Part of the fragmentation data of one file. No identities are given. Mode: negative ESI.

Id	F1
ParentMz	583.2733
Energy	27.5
#m/z  Int.
66.934  136
70.921  350
99.926  718
115.921  351
116.929  532
205.781  134
346.301  145
583.275  1000

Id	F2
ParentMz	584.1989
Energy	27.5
#m/z  Int.
61.988  1000

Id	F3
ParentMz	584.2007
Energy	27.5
#m/z  Int.
61.988  1000
179.108  32
223.098  58

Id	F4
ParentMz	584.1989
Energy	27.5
#m/z  Int.
61.988  1000

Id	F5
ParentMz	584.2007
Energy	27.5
#m/z  Int.
61.988  1000
179.108  32
223.098  58

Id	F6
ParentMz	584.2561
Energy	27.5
#m/z  Int.
61.988  1000

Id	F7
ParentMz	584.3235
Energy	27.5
#m/z  Int.
59.014  235
61.988  1000
191.896  180
426.308  177
443.260  196
503.322  199

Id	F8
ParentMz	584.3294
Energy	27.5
#m/z  Int.
59.014  64
61.988  1000
359.282  32
521.333  309
522.337  31

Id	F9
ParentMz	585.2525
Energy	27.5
#m/z  Int.
99.926  1000
100.926  42
115.921  264
116.929  469
169.932  60
171.947  113
585.253  601

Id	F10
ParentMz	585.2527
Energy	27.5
#m/z  Int.
61.988  175
99.926  540
115.921  211
116.929  1000
117.928  49
485.328  71
567.241  44
585.252  800

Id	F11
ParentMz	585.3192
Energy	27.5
#m/z  Int.
59.014  165
61.988  97
69.041  1000
96.893  106
103.015  127
106.968  85
139.075  82
159.021  85

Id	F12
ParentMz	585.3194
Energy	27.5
#m/z  Int.
61.988  962
86.868  854
115.921  1000
117.158  781
243.218  776
243.274  888
327.832  828
358.667  950
389.467  846
405.410  781
406.340  887
543.219  892

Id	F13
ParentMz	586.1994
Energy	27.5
#m/z  Int.
61.988  1000

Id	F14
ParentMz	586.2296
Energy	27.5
#m/z  Int.
51.985  346
59.014  789
61.988  984
70.930  545
137.061  481
249.151  441
305.117  353
433.163  396
451.178  559
463.213  657
525.215  654
543.225  1000
551.250  571

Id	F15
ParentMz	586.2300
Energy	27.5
#m/z  Int.
61.988  877
72.993  1000
149.047  432
209.119  872
244.073  407
318.090  387
451.213  601
534.951  506
543.230  705

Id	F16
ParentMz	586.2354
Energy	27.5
#m/z  Int.
61.988  1000

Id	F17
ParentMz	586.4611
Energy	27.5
#m/z  Int.
71.001  226
78.959  771
144.129  161
152.996  656
171.103  790
279.232  728
307.096  310
324.099  160
325.105  344
336.394  166
340.127  299
342.803  149
355.118  274
356.122  375
385.167  502
386.169  1000
550.483  650
551.483  175

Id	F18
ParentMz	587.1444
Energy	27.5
#m/z  Int.
96.960  213
249.080  1000
250.084  43

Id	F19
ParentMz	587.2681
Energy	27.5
#m/z  Int.
61.988  90
78.959  37
99.926  1000
100.926  32
115.921  356
116.929  527
117.929  35
119.050  52
155.952  38
171.948  57
525.299  138
569.258  495
569.348  33
570.260  55
587.268  941

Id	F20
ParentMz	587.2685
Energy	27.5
#m/z  Int.
69.095  60
99.926  150
100.934  34
115.921  1000
116.929  51
525.268  51
539.249  34
557.258  351
558.259  65
587.265  39

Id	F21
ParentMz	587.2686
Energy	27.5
#m/z  Int.
78.959  25
96.970  33
99.926  527
115.921  289
116.929  676
117.929  22
525.299  36
539.246  24
557.256  34
569.258  433
570.259  65
587.268  1000

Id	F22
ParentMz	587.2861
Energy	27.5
#m/z  Int.
87.925  46
93.035  36
103.920  1000
104.921  33
108.915  36
122.894  365
124.892  105
191.056  255
211.150  32
493.171  35
511.134  82
529.145  192

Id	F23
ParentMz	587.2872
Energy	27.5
#m/z  Int.
59.014  1000
61.988  74
121.030  32
125.025  35
137.025  31
149.024  38
149.061  32
150.033  184
165.056  205
195.066  138
343.155  31
365.137  39
391.177  122
483.276  40
527.265  466
528.269  44
539.229  111

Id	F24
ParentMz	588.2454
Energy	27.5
#m/z  Int.
59.014  31
61.988  1000
69.046  51
545.276  33

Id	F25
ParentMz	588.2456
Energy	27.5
#m/z  Int.
59.014  41
61.988  1000

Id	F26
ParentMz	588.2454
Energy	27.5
#m/z  Int.
61.988  1000

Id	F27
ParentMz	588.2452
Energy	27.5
#m/z  Int.
61.988  1000

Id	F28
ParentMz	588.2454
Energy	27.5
#m/z  Int.
61.988  1000

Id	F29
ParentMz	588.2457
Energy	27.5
#m/z  Int.
61.988  1000

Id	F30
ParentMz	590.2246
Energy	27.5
#m/z  Int.
59.014  115
61.988  1000

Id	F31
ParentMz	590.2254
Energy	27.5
#m/z  Int.
61.988  1000

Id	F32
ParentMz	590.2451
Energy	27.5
#m/z  Int.
61.988  1000

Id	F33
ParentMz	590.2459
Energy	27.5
#m/z  Int.
59.014  147
61.988  1000

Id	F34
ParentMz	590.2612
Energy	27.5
#m/z  Int.
61.988  1000
69.011  36

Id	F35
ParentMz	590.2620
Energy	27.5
#m/z  Int.
59.014  32
61.988  1000

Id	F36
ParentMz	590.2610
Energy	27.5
#m/z  Int.
61.988  1000
96.960  78

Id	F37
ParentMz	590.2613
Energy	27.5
#m/z  Int.
61.988  1000

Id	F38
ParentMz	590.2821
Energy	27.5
#m/z  Int.
61.988  1000

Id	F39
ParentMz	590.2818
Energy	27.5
#m/z  Int.
61.988  1000

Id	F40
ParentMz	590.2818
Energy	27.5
#m/z  Int.
61.988  1000

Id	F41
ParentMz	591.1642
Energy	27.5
#m/z  Int.
61.988  381
69.067  1000
71.026  85
78.959  171
80.917  421
96.960  157
151.868  97
155.062  94
164.156  91
203.818  104
508.012  107
555.876  104

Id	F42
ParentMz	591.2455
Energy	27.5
#m/z  Int.
59.014  1000
61.988  162
451.211  33
469.223  60

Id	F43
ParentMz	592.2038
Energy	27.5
#m/z  Int.
61.988  1000

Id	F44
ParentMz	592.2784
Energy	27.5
#m/z  Int.
61.988  1000

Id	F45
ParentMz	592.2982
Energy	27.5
#m/z  Int.
61.988  1000

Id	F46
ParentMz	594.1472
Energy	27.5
#m/z  Int.
61.988  1000

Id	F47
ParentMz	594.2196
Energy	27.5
#m/z  Int.
61.988  1000

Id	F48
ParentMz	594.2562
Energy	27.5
#m/z  Int.
61.988  1000

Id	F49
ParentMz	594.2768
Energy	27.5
#m/z  Int.
61.988  1000
259.061  49
285.039  60
286.044  54
287.056  59

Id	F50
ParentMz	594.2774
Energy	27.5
#m/z  Int.
59.014  41
61.988  1000

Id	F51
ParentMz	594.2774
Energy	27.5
#m/z  Int.
61.988  1000

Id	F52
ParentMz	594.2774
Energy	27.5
#m/z  Int.
61.988  1000

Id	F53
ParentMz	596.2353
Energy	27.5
#m/z  Int.
61.988  1000

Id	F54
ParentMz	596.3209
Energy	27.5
#m/z  Int.
61.988  1000
69.006  75
451.322  35
596.320  371

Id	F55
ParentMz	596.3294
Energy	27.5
#m/z  Int.
61.988  1000

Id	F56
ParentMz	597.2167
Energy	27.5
#m/z  Int.
69.054  43
99.926  269
115.921  120
116.929  1000
117.929  37
491.153  50
579.206  86
597.217  266

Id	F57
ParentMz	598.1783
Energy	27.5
#m/z  Int.
61.988  1000

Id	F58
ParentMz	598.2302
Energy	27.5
#m/z  Int.
61.988  439
98.130  43
225.055  108
240.043  285
240.079  113
241.051  135
255.066  925
256.073  157
270.089  690
271.097  406
301.109  1000
302.109  77
310.919  48
402.744  57
513.983  50

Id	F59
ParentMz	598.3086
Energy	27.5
#m/z  Int.
61.988  1000

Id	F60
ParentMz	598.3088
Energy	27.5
#m/z  Int.
61.988  1000

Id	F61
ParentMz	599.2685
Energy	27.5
#m/z  Int.
61.988  84
78.959  41
99.926  1000
100.926  38
100.934  40
115.921  757
116.929  527
152.995  39
197.962  118
472.081  40
499.342  63
551.214  125
552.215  57
569.253  60
581.259  392
582.263  56
583.238  68
599.266  514

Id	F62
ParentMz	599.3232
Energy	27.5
#m/z  Int.
59.014  1000

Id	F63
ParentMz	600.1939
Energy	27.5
#m/z  Int.
61.988  1000

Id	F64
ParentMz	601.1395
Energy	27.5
#m/z  Int.
78.959  595
96.960  519
96.970  1000
601.140  42

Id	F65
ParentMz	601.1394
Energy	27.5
#m/z  Int.
78.959  550
96.960  240
96.970  1000
601.138  37

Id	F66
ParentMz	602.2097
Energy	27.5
#m/z  Int.
61.988  1000

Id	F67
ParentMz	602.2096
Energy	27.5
#m/z  Int.
61.988  1000

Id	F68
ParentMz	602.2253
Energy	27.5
#m/z  Int.
61.988  1000

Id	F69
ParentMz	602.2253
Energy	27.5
#m/z  Int.
61.988  1000

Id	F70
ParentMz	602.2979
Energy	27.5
#m/z  Int.
61.988  1000
69.712  42

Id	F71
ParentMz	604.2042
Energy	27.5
#m/z  Int.
61.988  1000

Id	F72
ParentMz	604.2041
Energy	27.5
#m/z  Int.
61.988  1000

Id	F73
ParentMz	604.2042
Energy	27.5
#m/z  Int.
61.988  1000

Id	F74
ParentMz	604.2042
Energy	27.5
#m/z  Int.
61.988  1000

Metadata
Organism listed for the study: Schisandra chinensis
Acquired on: Q Exactive
Data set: Reference metabolome of Schisandra chinensis, several tissues, redundant spectra removed
